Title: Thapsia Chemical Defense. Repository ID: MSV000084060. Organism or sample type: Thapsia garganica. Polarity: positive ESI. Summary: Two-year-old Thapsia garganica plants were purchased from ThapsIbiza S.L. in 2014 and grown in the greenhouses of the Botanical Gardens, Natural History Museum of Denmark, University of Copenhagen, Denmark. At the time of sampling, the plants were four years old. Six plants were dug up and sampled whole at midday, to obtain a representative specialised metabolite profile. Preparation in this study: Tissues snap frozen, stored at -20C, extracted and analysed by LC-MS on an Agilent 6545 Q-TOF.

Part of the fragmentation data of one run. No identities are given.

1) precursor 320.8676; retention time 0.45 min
strong (>30%): 122.9242
medium (5-30%): 236.9048 123.0666 106.9510
weak (<5%): 239.1314 124.0032 109.1151 122.9753

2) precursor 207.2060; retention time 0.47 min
strong (>30%): 104.1068
medium (5-30%): 118.2796 118.5417
weak (<5%): 104.1490 119.3306 106.5437

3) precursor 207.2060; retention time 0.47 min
strong (>30%): 104.1069 108.8688
medium (5-30%): 64.0615
weak (<5%): 108.9084

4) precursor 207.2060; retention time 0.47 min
strong (>30%): 60.0793 55.0238
medium (5-30%): 60.0951 99.1516 99.2961 42.1932 60.1218

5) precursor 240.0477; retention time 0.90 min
strong (>30%): 52.0088 56.9638 120.9522
medium (5-30%): 52.0289 120.9746 52.0438

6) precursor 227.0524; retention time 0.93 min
strong (>30%): 129.1011 149.0727 140.9852 98.0598 113.9642 93.9740 162.9369 184.8824
medium (5-30%): 98.0775 149.1330 141.0491 162.9635
weak (<5%): 216.9827 114.0122 129.1470 98.1239 129.1620

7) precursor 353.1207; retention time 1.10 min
strong (>30%): 91.0531 98.9734 160.9671 96.0778
medium (5-30%): 201.9878 55.0617 174.0507 147.9606 105.0685 294.7824 91.0774 91.0983 96.1297
weak (<5%): 96.1160 99.0059

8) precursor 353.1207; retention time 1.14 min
strong (>30%): 119.0478
medium (5-30%): 77.0366 173.0949
weak (<5%): 119.0854

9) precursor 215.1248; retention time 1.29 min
strong (>30%): 215.1252 156.9738 84.0424
medium (5-30%): 111.9816 156.9939 96.9610 84.0660 84.0880 157.0403

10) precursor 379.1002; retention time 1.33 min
strong (>30%): 257.0908 257.1248 187.0441 164.1346 197.0816 268.0771 213.0636 201.1033 223.1210 217.7708 351.3301 128.0615 70.0667 117.0315 70.9800 184.0980 85.0641
medium (5-30%): 226.0896 143.0843 278.0462 171.0734 213.0931 143.1042 257.1664 286.0840 257.2124
weak (<5%): 162.1846 217.8409

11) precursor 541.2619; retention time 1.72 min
strong (>30%): 415.1573 541.2640 331.0994 455.1892 374.1533 523.2504
medium (5-30%): 403.1545 456.1908 414.1826 305.1699 350.0829 96.0153 300.1170 133.0479 201.0338 333.0736 495.2176 455.9048 413.1761 416.1631 453.2078 269.1017 229.0323 373.1443 258.0712
weak (<5%): 355.0886 443.1884 328.2883

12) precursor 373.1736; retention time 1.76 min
strong (>30%): 373.1740
medium (5-30%): 190.0824 188.0655 297.1615 341.1400 310.1238
weak (<5%): 305.1011 202.0864 179.1068 309.1172 340.1741 174.0495 297.7397 297.2137 174.1555 297.2528 347.8344 371.1824 190.2156 341.2210 297.2854 310.1824

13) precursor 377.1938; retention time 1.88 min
strong (>30%): 377.1927 162.0557
medium (5-30%): 213.0896 239.1769 296.1236 178.0487 313.1188 152.0693 231.0429 175.1102 235.0819 137.0971 331.9237 321.1685 146.0590 289.0728
weak (<5%): 359.1857 289.0544 328.7991 162.1144 233.0748 327.1015 239.2062 296.1838 213.1593 231.1247 285.1191 235.1400

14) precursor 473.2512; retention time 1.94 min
strong (>30%): 201.1282 103.0390 417.2213 445.2650 226.1180 343.0876
medium (5-30%): 255.1122 88.0729 318.1348 136.9308 103.0884 281.0239
weak (<5%): 201.2001 417.3056 445.3633 226.1557

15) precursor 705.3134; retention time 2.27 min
strong (>30%): 705.3120 554.2491
medium (5-30%): 641.2595 553.2415 673.2840
weak (<5%): 552.2330 504.2173 642.2618 554.3409 487.1348 149.0967 303.1904 591.2246 652.2385 259.1310 450.2339 674.2997 381.2433 551.9934 645.2531 552.7383 555.5873 555.2496 576.5010 325.1138 413.1031 615.2794 623.2528

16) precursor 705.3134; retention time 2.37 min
strong (>30%): 705.3137 641.2614 554.2502
medium (5-30%): 673.2867 553.2423 552.2333
weak (<5%): 504.2130 642.2628 673.2467 555.2510 554.3448 518.7349 598.2476 629.4202 554.9918 261.1414 240.1600 554.5811 576.5008 538.2208 297.1607 212.1137 674.2855 701.4969 642.5052 317.1689 502.2025 555.2078

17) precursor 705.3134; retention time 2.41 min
strong (>30%): 554.2484 641.2601
medium (5-30%): 504.2125 140.0677 552.2321 553.2409 673.2834 555.2608 591.2172 705.3045 611.2495 626.2698 538.2213 581.2905 81.0682 655.2665
weak (<5%): 543.3611 422.1695 672.2783 376.1675 642.1940 687.2371 659.3701 585.3395 552.4998 576.3531 425.2563 200.0579

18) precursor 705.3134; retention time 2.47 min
strong (>30%): 641.2596 554.2520 553.2418
medium (5-30%): 504.2082 623.2433 357.1451 641.2161 299.1302 673.2832 438.1595 664.2234 466.1900 705.3105 319.1431 549.2120 672.2742 312.1088 576.5072 642.2684 497.2831 552.2369
weak (<5%): 269.1759 505.2109 431.2343 227.1287 504.1657 627.2315 569.2382

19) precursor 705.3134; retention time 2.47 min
strong (>30%): 554.2491 538.2144 504.2117 538.2499 581.2444 641.2546 624.2523 140.0687 251.1403 130.0360 553.2469 552.2416 555.2167 149.9172
medium (5-30%): 548.2105 552.2606 152.0704 623.2480 253.1341 505.2308 345.1802 211.0702 446.1710 431.0825 155.0677 639.2485 469.1455 532.2028

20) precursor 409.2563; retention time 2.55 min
strong (>30%): 186.2211 95.0478 96.0176
medium (5-30%): 248.1183 57.0685 241.1233 169.0452 321.1643 83.0098 139.0613 185.7900
weak (<5%): 378.8044 183.0588 215.9934 186.7748 95.0851 41.0382 187.0308 166.0940 96.0618 241.1503 248.1986

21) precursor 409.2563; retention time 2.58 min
strong (>30%): 281.1347 186.2210
medium (5-30%): 321.1653 169.0468 409.2530 269.1372 97.0261 96.0180 113.0189 192.1080
weak (<5%): 323.0859 198.0836 93.0693 156.0373 187.2226 197.1712 281.2025 280.1648 319.9379 169.9638 240.1315 281.2373 321.7596 318.1248 232.2878 282.1307 282.7275 169.1163

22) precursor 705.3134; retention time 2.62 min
strong (>30%): 705.3105 554.2491 641.2576
medium (5-30%): 673.2850 335.2579 642.2602 687.2139 687.2639 673.2482 576.5069 688.4919 448.1688 507.3101 293.1341
weak (<5%): 477.2978 553.0448 591.2258 552.2392 637.9140 419.1285 674.2855 664.1934 517.2791 449.2512 507.3960 435.1470 595.3652 297.1227

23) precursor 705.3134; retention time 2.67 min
strong (>30%): 705.3115 554.2498
medium (5-30%): 641.2583 504.2065 673.2863 552.2346 257.1255 589.4432 687.2374 553.2403
weak (<5%): 651.7868 687.2762 555.2477 672.2799 593.5320 166.0849 65.0387 551.2857 589.4719 581.2945 554.6782 517.0392 461.2992 536.1979 482.0796 670.2579 655.2847 641.4985

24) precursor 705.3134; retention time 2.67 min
strong (>30%): 554.2495 641.2595 504.2132
medium (5-30%): 553.2429 705.3121 152.0685 552.2324 507.3046 673.2874 536.2359 522.2239 591.2243 605.2940
weak (<5%): 537.2465 449.1928 555.2548 642.2667 476.2104 464.2169 337.0993 645.4919 505.2108 687.3876 92.0047 505.4209 641.3602 586.2486 370.2031

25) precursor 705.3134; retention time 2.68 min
strong (>30%): 504.2119
medium (5-30%): 554.2444 152.1057 538.2148 553.2451 488.1812 355.1648 641.2540 472.1839 241.1349 312.1423 496.2244 462.2000 624.2462 493.1855 554.2086 585.2701 460.1882 341.1460 454.1670 447.1547 489.1875 333.1437 491.1693 337.1045 521.2155 522.2231 447.1744

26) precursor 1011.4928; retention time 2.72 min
strong (>30%): 517.2413
medium (5-30%): 1011.4923 327.1572
weak (<5%): 355.1521 518.2452 249.0885 415.1722 179.0829 111.0415

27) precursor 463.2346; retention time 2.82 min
strong (>30%): 233.1166 261.1112
medium (5-30%): 83.0487 191.1073 171.0783 243.1000 187.1113 324.1691 283.1324 189.0916 199.1108 363.1550 223.0605 132.0539 187.0275 363.1767 173.0936 325.1681 229.1237 261.1417 191.0696 319.1898 135.0777
weak (<5%): 233.2544 145.0989 275.1803 269.1508 201.0914

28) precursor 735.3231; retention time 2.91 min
strong (>30%): 639.2441 671.2717 584.2593 552.2357 583.2515 703.2979
medium (5-30%): 551.2263 582.2426 717.2691 612.2625 660.2907 349.1602 140.0667 523.2274
weak (<5%): 585.2669 640.2469 584.3314 331.1681 522.2171 639.8645 672.2689 672.4071 717.4496 579.2230 552.3046 475.1274 584.1075 584.5166

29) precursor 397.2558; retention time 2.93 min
strong (>30%): 85.0640
medium (5-30%): 152.9018 60.0443 120.0794
weak (<5%): 85.1049

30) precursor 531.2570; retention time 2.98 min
strong (>30%): 341.1725 125.0570 249.0887
medium (5-30%): 179.0825 369.1668 531.2603 281.1515 83.0094 267.0998 157.1009 111.0046
weak (<5%): 342.1750 341.2655 429.1913 370.1723 180.0866 126.0597 125.1117 249.1657

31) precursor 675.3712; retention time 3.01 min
strong (>30%): 675.3715
medium (5-30%): 643.2082 643.2659 631.2388 571.2178 588.2252 644.2041
weak (<5%): 632.2428 119.0862 544.2292 647.2315 657.2206 619.2322 671.0189 572.2329 671.1625 646.2244 643.8974 543.2242 672.1926 585.8939

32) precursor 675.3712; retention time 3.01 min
strong (>30%): 675.3703 643.2032
medium (5-30%): 588.2226 615.2079 571.2170 631.2372 543.2258 647.2347 657.2166 629.2232 589.2248 516.2332 544.2310 643.2615 616.2120 585.2346 560.2254 575.2451
weak (<5%): 307.2292 601.2256 644.2072 492.1902 425.1773 73.0267 123.0801 632.2469 501.1766 248.0321

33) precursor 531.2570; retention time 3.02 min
strong (>30%): 125.0573 249.0887 157.1009
medium (5-30%): 179.0823 83.0100 341.1718 369.1676 111.0049 267.0981 281.1513
weak (<5%): 239.1034 141.0697 250.0923 125.1116 223.1108 249.1681 126.0607 429.1863 142.0759 245.1162 157.1624 158.1031

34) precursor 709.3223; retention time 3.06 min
strong (>30%): 709.3232
medium (5-30%): 287.0540
weak (<5%): 633.2259 691.2064 186.2189 677.3024 510.1872 287.1612 691.2960 597.4765 279.1198 287.1154 704.6848 529.3567 287.7003

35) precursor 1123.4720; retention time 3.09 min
strong (>30%): 517.2039
medium (5-30%): 629.2563 1123.4711
weak (<5%): 517.3125 518.2052 630.2623 517.3458 217.0866

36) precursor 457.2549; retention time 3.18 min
strong (>30%): 120.0872 449.3353 95.0869 67.0536 337.2731
medium (5-30%): 411.2701
weak (<5%): 338.8189

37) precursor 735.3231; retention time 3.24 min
strong (>30%): 552.2339 639.2436 671.2704
medium (5-30%): 584.2567 612.2578 703.2951 490.1978 640.2514 553.2236 520.2073 583.2511 536.1998 551.2205 491.2675 650.1841 501.3309 309.1455 627.2748 555.3621 272.1530
weak (<5%): 573.2284 717.4460 639.5968 706.3648 507.3008 580.2368 189.0841 568.2288

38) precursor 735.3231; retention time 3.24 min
strong (>30%): 639.2433 551.2245 552.2347 597.2325 536.2028 458.1755 523.1932 450.1661 589.2062 490.1951 520.2043
medium (5-30%): 612.2550 537.2071 492.2118 567.2252 491.2277 550.2225 448.1845 583.2191 390.1772 567.1895 548.1965 371.1622 508.2044 640.2380 493.1834 108.0531 595.2500

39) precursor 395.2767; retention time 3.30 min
strong (>30%): 240.0911 99.0420
medium (5-30%): 153.1246 240.1488

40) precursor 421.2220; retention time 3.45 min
strong (>30%): 277.1066 215.1084 421.2267 135.0774 199.0750 259.0957 233.1158 241.0863 249.1111
medium (5-30%): 251.0900 377.1931 277.0657 189.1247 187.1100 213.0528 277.3149 260.0579 191.0686 277.2113 325.1186 215.1664 277.1942 213.1794
weak (<5%): 199.1357 213.0888 283.2570 259.7069 379.0258

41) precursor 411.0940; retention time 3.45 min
strong (>30%): 133.1006
medium (5-30%): 352.7946
weak (<5%): 147.8597 133.1365

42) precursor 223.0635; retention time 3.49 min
strong (>30%): 191.0001 118.9964 73.0463 164.9858
medium (5-30%): 191.9974 115.0009 133.0130 207.0337 170.9579 45.0144 40.9681 158.9738 119.0349 189.0220 129.0205 175.9754 162.9703 75.0255 97.9645
weak (<5%): 160.9518 73.0910 190.0054 165.0518 191.1886 73.1015 115.0380 75.0355 207.0631

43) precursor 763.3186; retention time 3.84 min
strong (>30%): 731.2919 699.2639 681.2541 297.1602
medium (5-30%): 295.1421 713.2824 271.1807 309.1602 597.2325 703.2253 367.1608 657.2538 154.0833 667.2276
weak (<5%): 673.2760 359.1621 700.2700 461.1180 655.2773 464.1767 745.4696 639.2320 357.1101 562.2612 293.1249 715.2578 727.1608 732.2985

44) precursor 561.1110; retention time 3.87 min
strong (>30%): 561.1061 258.0678 156.9645 112.0505 393.2037 258.0879
medium (5-30%): 554.2415 270.0443 194.7918 543.1007 368.6569 258.1111 523.2646 557.9286 367.3721 157.0103 112.0705
weak (<5%): 258.1385 159.0057 112.0982 247.0020 543.2133

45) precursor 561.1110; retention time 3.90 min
strong (>30%): 161.0947 561.1140 161.0692
medium (5-30%): 156.9632 558.2238 93.0678 161.1162 321.2115 285.2197 490.2320 462.4725
weak (<5%): 161.1495

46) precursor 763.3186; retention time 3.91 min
strong (>30%): 731.2924 763.3170
medium (5-30%): 699.2655 681.2553
weak (<5%): 636.2705 713.2783 706.2201 275.1209 279.1452 625.2234 357.1118 731.9407 313.1549 283.1458 657.2540 347.3452 731.6666 503.3567 700.2711 731.8192 731.4211 759.5586 731.4599 732.7302 732.2964 682.2540 741.6574 731.8771

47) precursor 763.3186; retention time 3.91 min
strong (>30%): 297.1580 296.1501 295.1419 268.1562 253.1332
medium (5-30%): 580.2294 505.1846 277.1340 538.2183 657.2491 299.3113 123.1155 225.1129 239.1528 624.2247 306.1388 255.1457 281.1278 148.0755 625.2300 473.1524 614.2429 267.1111 319.1427 311.1418 64.9759 462.1615 313.0803

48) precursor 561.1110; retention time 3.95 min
strong (>30%): 561.1108
weak (<5%): 279.1095 543.0859 541.0497 146.9787

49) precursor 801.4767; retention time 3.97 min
strong (>30%): 801.4752
medium (5-30%): 491.2617
weak (<5%): 551.2808 703.4031 333.2010 523.2508 519.2911 85.0274 149.1339 117.0548 109.0278 492.2659 663.3655 659.1968 91.0371 580.2619 135.1162 101.0246 459.1361 689.3930 719.3968 715.3931 273.1817 349.2327 533.2653 492.3472 415.2433 487.1336

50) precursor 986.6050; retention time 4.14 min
strong (>30%): 611.4661 335.2570
medium (5-30%): 609.4470 529.3870 986.6024 349.2381 593.4547 569.4249 229.1411 201.0763 627.4619 81.0337 489.3557 275.1997 612.4692 81.0687 771.5050 257.1928 737.4925 409.3059 43.0536 105.0718 713.4567
weak (<5%): 119.0819 97.0281 121.1003 269.1742 131.0846

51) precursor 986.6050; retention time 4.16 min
strong (>30%): 986.6016
medium (5-30%): 611.4678 335.2603 529.3860 569.4176 627.4642
weak (<5%): 609.4478 489.3578 593.4520 530.3871 373.1902 291.1961 507.3685 293.2075 225.1082 755.3691 981.1931 283.1548 771.4903 613.4119 109.0996 275.2020 774.5283 269.1740 265.1789 551.4194 951.5561 979.3753
